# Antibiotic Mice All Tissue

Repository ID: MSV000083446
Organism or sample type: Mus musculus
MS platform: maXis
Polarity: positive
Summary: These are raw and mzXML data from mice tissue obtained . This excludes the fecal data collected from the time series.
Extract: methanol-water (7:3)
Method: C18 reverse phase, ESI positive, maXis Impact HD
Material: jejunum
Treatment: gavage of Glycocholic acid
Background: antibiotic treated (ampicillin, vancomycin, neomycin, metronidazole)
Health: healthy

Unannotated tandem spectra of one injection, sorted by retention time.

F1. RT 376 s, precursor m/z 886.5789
mz,intensity
518.306,4
517.303,17
516.307,100
494.328,7
458.239,5
457.232,24
337.274,8
184.156,4
146.982,10
104.105,17

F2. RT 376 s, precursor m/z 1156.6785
mz,intensity
480.294,4
479.295,28
478.292,100
460.280,2
339.280,3
338.277,22
337.272,96

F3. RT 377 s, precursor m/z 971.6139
mz,intensity
516.321,3
496.330,6
495.332,17
494.324,100
476.313,3
337.270,5
263.211,2
184.072,10
104.110,3

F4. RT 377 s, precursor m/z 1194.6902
mz,intensity
522.280,15
518.324,26
517.308,26
516.306,100
498.281,14
494.322,11
355.283,38
337.278,22
263.236,14
104.109,11

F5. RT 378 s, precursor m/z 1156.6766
mz,intensity
480.304,4
479.298,19
478.292,85
355.281,2
338.278,19
337.272,100
311.252,3

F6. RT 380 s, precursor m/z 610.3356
mz,intensity
338.280,26
337.272,100
220.035,20
191.101,19
176.092,33
158.081,44
140.069,14
137.133,14
137.062,69
122.057,17

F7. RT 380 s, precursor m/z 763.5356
mz,intensity
491.266,3
395.278,4
394.263,27
393.262,100
392.261,7
391.246,15
321.681,3
313.277,4
184.068,6
120.080,4

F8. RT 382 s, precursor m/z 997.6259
mz,intensity
522.346,4
521.343,27
520.339,100
482.325,6
478.292,3
185.077,3
184.073,51

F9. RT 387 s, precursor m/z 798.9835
mz,intensity
798.991,11
566.339,8
566.307,4
543.322,11
542.321,53
539.333,7
520.340,24
502.314,4
483.249,11
104.107,100

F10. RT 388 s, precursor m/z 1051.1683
mz,intensity
1039.667,6
546.349,5
545.344,18
544.341,80
543.330,21
542.322,100
522.345,5
521.334,13
520.339,41
104.108,3

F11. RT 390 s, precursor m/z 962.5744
mz,intensity
455.296,7
454.293,25
436.283,2
337.278,2
314.277,17
313.274,100

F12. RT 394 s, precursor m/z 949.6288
mz,intensity
498.349,4
497.346,26
496.343,100
478.332,2
185.078,3
184.074,47

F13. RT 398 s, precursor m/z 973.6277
mz,intensity
521.342,40
520.341,61
518.323,26
497.343,21
496.341,90
454.289,57
436.284,21
339.287,33
313.274,36
184.073,100

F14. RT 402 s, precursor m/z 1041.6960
mz,intensity
1041.706,24
548.363,3
547.364,23
546.363,90
528.350,3
497.348,23
496.343,100
478.335,3
184.076,12
104.108,16

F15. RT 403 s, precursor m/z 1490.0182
mz,intensity
991.680,13
524.361,4
523.362,14
522.360,26
518.321,3
498.354,5
497.346,25
496.342,100
481.318,8
480.314,18

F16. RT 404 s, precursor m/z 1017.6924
mz,intensity
1017.701,50
524.368,4
523.364,24
522.361,81
498.354,4
497.348,25
496.344,100
185.079,3
184.074,61
104.108,7

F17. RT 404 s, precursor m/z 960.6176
mz,intensity
482.318,5
481.313,28
480.311,100
463.304,5
462.300,17
419.258,3
340.294,6
339.290,26

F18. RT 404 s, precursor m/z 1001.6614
mz,intensity
524.367,5
523.363,29
522.359,100
520.341,3
518.326,3
504.349,2
185.077,3
184.074,50

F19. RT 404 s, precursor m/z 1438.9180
mz,intensity
961.620,2
960.617,10
959.614,21
482.317,3
481.315,23
480.310,100
462.299,3

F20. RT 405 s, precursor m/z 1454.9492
mz,intensity
976.642,10
975.644,24
959.613,5
523.361,3
522.362,11
498.349,4
497.348,25
496.340,100
481.312,4
480.312,16

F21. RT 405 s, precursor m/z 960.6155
mz,intensity
522.356,5
482.315,4
481.312,26
480.309,100
463.303,4
462.298,18
419.257,3
340.293,6
339.290,28
184.073,3

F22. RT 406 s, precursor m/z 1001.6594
mz,intensity
524.364,5
523.361,29
522.356,100
520.343,6
518.326,5
504.353,3
496.338,3
480.309,3
185.077,3
184.074,70

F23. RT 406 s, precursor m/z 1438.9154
mz,intensity
961.622,13
960.614,45
959.615,90
917.611,7
523.363,6
522.358,74
496.338,23
481.318,25
480.309,100
438.301,7

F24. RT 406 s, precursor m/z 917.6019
mz,intensity
544.339,8
481.315,20
480.312,100
463.303,5
462.302,20
439.303,10
438.300,49
419.259,6
340.296,8
339.290,40

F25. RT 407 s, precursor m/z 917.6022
mz,intensity
544.342,7
496.342,16
481.316,29
480.310,100
463.304,6
462.297,26
439.303,15
438.299,61
340.285,6
339.291,40

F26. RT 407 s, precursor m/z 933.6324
mz,intensity
498.342,4
497.344,32
496.341,100
496.267,2
184.074,12
104.108,13

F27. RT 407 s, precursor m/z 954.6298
mz,intensity
522.357,6
440.304,3
439.304,23
438.299,100
437.350,26
420.290,9
327.290,3
284.298,5
266.284,7
184.075,3

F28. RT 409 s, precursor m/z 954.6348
mz,intensity
523.362,13
522.357,100
520.348,2
438.347,4
438.294,3
437.351,8
420.290,2
184.071,13
104.106,9

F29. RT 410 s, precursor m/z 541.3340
mz,intensity
541.336,3
505.349,2
504.348,8
486.269,7
485.266,100
339.293,7
146.983,6
104.108,54
86.096,2

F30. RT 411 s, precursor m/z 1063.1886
mz,intensity
1063.195,11
1043.723,3
546.360,4
545.343,31
545.288,4
544.344,100
536.383,3
523.355,9
522.353,24
104.108,25

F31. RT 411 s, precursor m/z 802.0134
mz,intensity
802.013,11
545.343,22
544.338,43
544.291,6
544.248,6
522.360,17
504.344,9
485.286,9
105.112,5
104.107,100

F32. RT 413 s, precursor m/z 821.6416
mz,intensity
524.360,8
523.358,28
522.356,100
522.221,3
519.326,4
504.353,7
258.110,3
185.081,3
184.075,59
104.108,21

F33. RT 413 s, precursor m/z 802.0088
mz,intensity
544.343,5
506.347,5
505.346,20
504.345,71
503.333,27
503.283,3
502.330,100
443.257,4
365.301,2
104.105,16

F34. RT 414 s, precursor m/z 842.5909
mz,intensity
546.344,4
545.343,29
544.339,100
486.266,5
485.267,24
104.108,15

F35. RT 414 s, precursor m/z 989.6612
mz,intensity
528.310,2
524.365,7
523.360,31
522.358,100
520.329,2
504.346,4
496.344,2
480.348,4
184.075,12
104.109,5

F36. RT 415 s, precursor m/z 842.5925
mz,intensity
546.348,7
545.343,30
544.341,100
487.279,2
486.273,10
485.267,34
184.075,2
104.108,23
86.098,2

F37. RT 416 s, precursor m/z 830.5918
mz,intensity
544.354,5
534.346,11
534.302,6
533.344,34
533.289,8
532.339,100
474.276,11
473.267,24
282.283,13
104.107,21

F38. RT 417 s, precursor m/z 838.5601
mz,intensity
545.344,24
544.341,100
544.231,4
542.326,4
518.326,14
486.277,9
485.270,38
483.248,5
105.112,4
104.108,53

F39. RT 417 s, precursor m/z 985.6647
mz,intensity
983.471,7
545.345,13
544.332,8
533.360,8
524.360,8
523.363,26
522.358,100
518.320,9
184.076,15
104.103,10

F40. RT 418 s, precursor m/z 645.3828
mz,intensity
560.335,19
542.326,11
342.311,20
341.306,100
294.075,8
220.038,9
206.102,8
188.093,47
152.072,16
140.071,9

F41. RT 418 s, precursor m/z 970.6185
mz,intensity
524.363,4
523.360,28
522.357,100
520.336,4
518.326,4
504.341,2
341.307,15
184.074,17
104.108,8

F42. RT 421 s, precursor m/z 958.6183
mz,intensity
512.367,4
511.360,28
510.357,100
508.376,5
492.348,3
184.073,10
104.108,9

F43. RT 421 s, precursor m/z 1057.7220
mz,intensity
1057.726,62
550.378,5
549.377,32
548.373,100
532.341,9
511.361,29
510.358,97
508.377,6
184.074,9
104.108,14

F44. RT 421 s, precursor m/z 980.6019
mz,intensity
548.377,4
534.339,4
533.344,24
532.341,100
530.355,5
511.361,4
510.355,8
473.270,12
104.108,24
104.087,3

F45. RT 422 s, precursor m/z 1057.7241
mz,intensity
1057.727,48
550.384,5
549.377,24
548.374,93
532.344,8
511.360,25
510.358,100
508.378,6
184.074,12
104.108,13

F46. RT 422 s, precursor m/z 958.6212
mz,intensity
512.362,6
511.359,22
510.356,100
508.378,4
492.345,4
184.075,13
104.107,8

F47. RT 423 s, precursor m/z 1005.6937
mz,intensity
1005.693,16
549.387,8
548.368,10
532.335,11
511.356,38
510.359,100
497.352,20
496.342,60
184.076,18
104.108,27

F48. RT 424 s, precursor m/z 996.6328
mz,intensity
550.385,7
549.379,24
548.372,100
548.268,4
544.329,7
532.341,5
510.362,6
184.077,10
104.109,9
86.094,4

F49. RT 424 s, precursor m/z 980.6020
mz,intensity
533.346,26
532.341,100
530.361,12
510.370,8
496.342,16
473.259,8
341.313,7
184.075,11
105.116,7
104.108,26

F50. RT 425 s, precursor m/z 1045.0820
mz,intensity
527.324,34
526.321,100
522.359,56
488.259,40
482.322,18
431.230,15
341.307,29
317.196,23
246.158,17
175.120,20

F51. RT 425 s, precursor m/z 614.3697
mz,intensity
560.348,11
542.327,8
342.312,22
341.308,100
294.080,7
220.042,11
176.094,35
158.081,53
140.072,26
122.059,13

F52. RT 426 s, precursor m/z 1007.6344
mz,intensity
526.316,5
483.328,13
482.326,46
343.314,3
342.309,24
341.306,100

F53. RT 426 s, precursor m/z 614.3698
mz,intensity
560.329,17
542.322,8
342.311,25
341.305,100
276.062,9
220.039,14
176.092,25
158.081,43
140.071,21
122.059,10

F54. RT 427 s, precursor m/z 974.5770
mz,intensity
527.314,20
526.315,67
522.352,16
509.304,9
508.305,27
496.339,20
421.272,32
342.308,21
341.305,100
106.052,12

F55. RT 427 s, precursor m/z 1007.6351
mz,intensity
526.313,3
483.329,10
482.325,42
343.315,3
342.308,24
341.306,100

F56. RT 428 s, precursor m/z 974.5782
mz,intensity
527.315,13
526.315,66
508.305,25
496.339,10
422.272,11
421.273,34
354.301,12
342.310,22
341.306,100
106.050,21

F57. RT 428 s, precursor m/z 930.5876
mz,intensity
526.314,9
483.337,3
482.447,3
482.322,13
421.277,6
411.355,3
350.280,3
342.308,16
341.310,100
341.272,14

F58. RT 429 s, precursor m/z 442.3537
mz,intensity
442.353,10
249.111,13
182.082,17
177.054,8
165.057,41
147.045,10
144.105,8
137.078,9
136.077,100
123.047,14

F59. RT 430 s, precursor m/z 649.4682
mz,intensity
649.469,100
518.317,4
337.241,11
281.154,4
280.225,4
259.213,4
243.213,4
184.073,4
121.080,4
84.049,4

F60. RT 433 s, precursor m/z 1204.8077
mz,intensity
965.656,7
964.650,23
963.649,43
484.332,4
483.332,27
482.328,100
464.318,3

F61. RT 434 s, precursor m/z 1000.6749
mz,intensity
524.375,97
523.360,11
522.357,50
520.341,17
483.330,20
482.325,100
464.317,27
342.309,11
341.307,49
184.074,87

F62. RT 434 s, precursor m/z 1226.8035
mz,intensity
1007.633,4
964.653,7
963.658,17
526.317,4
524.376,5
484.329,3
483.333,29
482.327,100
482.220,4
341.305,3

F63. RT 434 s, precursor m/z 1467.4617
mz,intensity
1006.703,9
1005.710,9
985.635,9
964.658,34
963.653,67
526.388,10
525.377,27
524.377,84
483.334,35
482.328,100

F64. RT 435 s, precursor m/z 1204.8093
mz,intensity
966.665,2
965.652,7
964.652,20
963.649,34
484.332,5
483.327,30
482.327,100
464.315,3

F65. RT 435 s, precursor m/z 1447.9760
mz,intensity
965.649,5
964.655,12
963.651,24
484.332,6
483.330,27
482.328,100
464.316,4
341.307,3

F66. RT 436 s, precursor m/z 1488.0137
mz,intensity
1047.738,3
1007.688,4
1006.675,8
1005.684,22
1005.612,5
963.637,10
526.372,6
525.379,31
524.374,100
482.325,6

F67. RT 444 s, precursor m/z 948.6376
mz,intensity
526.381,5
525.379,22
524.375,100
506.357,3
184.075,11
104.107,10

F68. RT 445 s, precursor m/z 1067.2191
mz,intensity
1067.225,7
1047.712,5
548.363,16
547.362,27
546.359,100
546.310,9
526.382,5
525.373,16
524.376,40
104.108,16

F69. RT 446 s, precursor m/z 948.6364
mz,intensity
526.382,4
525.378,38
524.372,100
506.358,4
482.322,5
466.331,5
341.304,2
184.073,22
104.108,12

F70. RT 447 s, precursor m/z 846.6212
mz,intensity
548.365,6
548.336,3
547.356,25
546.356,100
489.284,4
488.280,10
487.282,36
105.114,4
104.108,38
86.097,3

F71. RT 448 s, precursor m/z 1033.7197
mz,intensity
547.353,11
546.359,31
526.373,8
525.368,36
524.377,100
524.293,5
506.360,4
192.070,4
184.071,6
104.107,8

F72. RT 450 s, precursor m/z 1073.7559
mz,intensity
1073.754,38
552.400,8
551.394,28
550.389,100
546.357,6
526.367,11
525.378,36
524.374,82
184.071,9
104.103,13

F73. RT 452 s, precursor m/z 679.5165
mz,intensity
353.265,5
352.255,20
351.250,100
351.210,8
349.239,8
348.222,8
281.239,5
261.221,14
199.180,5
184.073,6

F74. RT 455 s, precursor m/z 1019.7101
mz,intensity
572.372,27
546.364,8
526.385,8
525.376,26
524.378,100
520.361,8
520.335,10
496.347,17
184.074,17
104.107,18

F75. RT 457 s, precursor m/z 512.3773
mz,intensity
510.395,60
342.308,10
341.309,63
341.259,5
339.291,6
267.280,5
184.074,37
173.022,5
105.110,15
104.108,100

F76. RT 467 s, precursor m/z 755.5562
mz,intensity
403.279,4
402.277,26
401.272,100
378.276,7
377.272,27

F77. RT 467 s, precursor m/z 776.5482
mz,intensity
421.316,4
420.316,11
402.273,16
401.272,100
337.279,2
182.082,9
136.079,2

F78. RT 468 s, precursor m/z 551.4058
mz,intensity
374.768,22
374.272,38
337.275,38
337.208,40
319.199,11
197.123,13
184.076,100
167.021,12
149.014,15
104.108,31

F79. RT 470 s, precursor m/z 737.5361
mz,intensity
411.208,19
409.207,45
380.278,25
379.276,85
378.275,100
377.270,53
337.278,20
335.171,21
263.239,42
245.230,17

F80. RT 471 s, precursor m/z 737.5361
mz,intensity
411.215,13
409.211,36
380.280,27
379.277,87
378.274,100
377.270,52
335.173,12
264.244,10
263.239,30
166.088,10

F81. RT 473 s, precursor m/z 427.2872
mz,intensity
427.289,23
283.242,4
169.029,8
166.092,23
161.136,5
149.062,5
121.087,10
120.082,100
113.002,7
103.056,9

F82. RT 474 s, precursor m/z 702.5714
mz,intensity
378.272,10
377.270,45
350.299,3
349.295,23
348.291,100

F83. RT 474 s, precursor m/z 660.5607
mz,intensity
350.293,4
349.292,22
348.289,100
336.261,5
335.257,15
332.227,2

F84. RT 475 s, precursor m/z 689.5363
mz,intensity
378.276,23
377.271,83
337.271,7
336.261,8
335.260,100
335.193,6
333.237,7
332.230,22
331.227,34
165.090,5

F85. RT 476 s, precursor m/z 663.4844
mz,intensity
663.493,100
367.247,11
350.272,10
349.238,12
348.290,7
337.243,18
335.262,13
278.227,7
277.224,8
229.155,7

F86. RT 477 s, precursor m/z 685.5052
mz,intensity
378.273,4
377.275,19
370.280,4
335.261,24
335.160,5
333.234,3
333.164,3
332.229,19
331.226,100
90.055,5

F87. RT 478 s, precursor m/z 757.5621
mz,intensity
404.288,25
403.284,100
401.276,5
379.274,3
378.270,27
377.268,93
263.135,2

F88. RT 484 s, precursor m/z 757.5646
mz,intensity
404.288,30
403.283,100
402.302,4
378.269,11
377.268,30
376.276,7
375.251,24
374.307,5
289.248,5
184.075,4

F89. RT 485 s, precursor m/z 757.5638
mz,intensity
431.252,7
424.290,6
404.284,32
403.285,100
378.270,9
377.269,42
376.282,5
375.251,5
186.947,4
184.075,8

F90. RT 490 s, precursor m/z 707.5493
mz,intensity
379.285,15
378.273,24
377.269,100
354.273,4
353.270,23

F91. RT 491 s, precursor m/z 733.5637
mz,intensity
405.282,7
404.283,32
403.283,100
402.263,11
401.269,18
380.291,7
379.283,22
378.268,7
377.267,40
353.266,22

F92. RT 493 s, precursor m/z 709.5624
mz,intensity
381.292,2
380.288,17
379.284,73
377.270,3
355.275,3
354.271,21
353.268,100

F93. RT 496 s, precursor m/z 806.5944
mz,intensity
452.307,5
451.304,25
450.299,100
417.316,3
416.315,14
188.071,3

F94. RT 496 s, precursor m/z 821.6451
mz,intensity
450.303,13
429.300,29
428.323,26
417.327,10
416.317,44
394.333,19
167.094,14
166.088,100
132.103,24
120.080,21

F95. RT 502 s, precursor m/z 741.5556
mz,intensity
461.375,8
411.219,5
382.291,27
381.289,80
381.240,6
380.287,100
380.220,6
379.281,74
339.289,10
265.253,7

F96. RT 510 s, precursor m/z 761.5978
mz,intensity
407.309,5
406.302,27
405.299,100
404.315,21
403.283,4
401.267,4
380.287,7
379.288,17
377.268,9
341.306,5

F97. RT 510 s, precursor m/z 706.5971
mz,intensity
380.284,8
379.284,63
378.279,5
377.266,31
353.270,11
351.309,16
351.239,5
350.305,100
349.277,4
184.078,5

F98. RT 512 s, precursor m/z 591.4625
mz,intensity
591.465,100
533.244,2
454.267,2
322.244,3
321.241,33
294.204,4
293.209,33
190.158,2
139.140,2
125.133,2

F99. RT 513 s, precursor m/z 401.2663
mz,intensity
174.087,7
166.087,19
147.118,8
120.082,100
119.090,7
109.106,6
107.085,7
103.058,15
100.019,6
95.084,6

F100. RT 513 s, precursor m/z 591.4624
mz,intensity
591.464,100
589.377,1
533.259,3
323.240,1
322.245,6
321.243,30
294.213,4
293.210,32
150.103,1
147.131,1
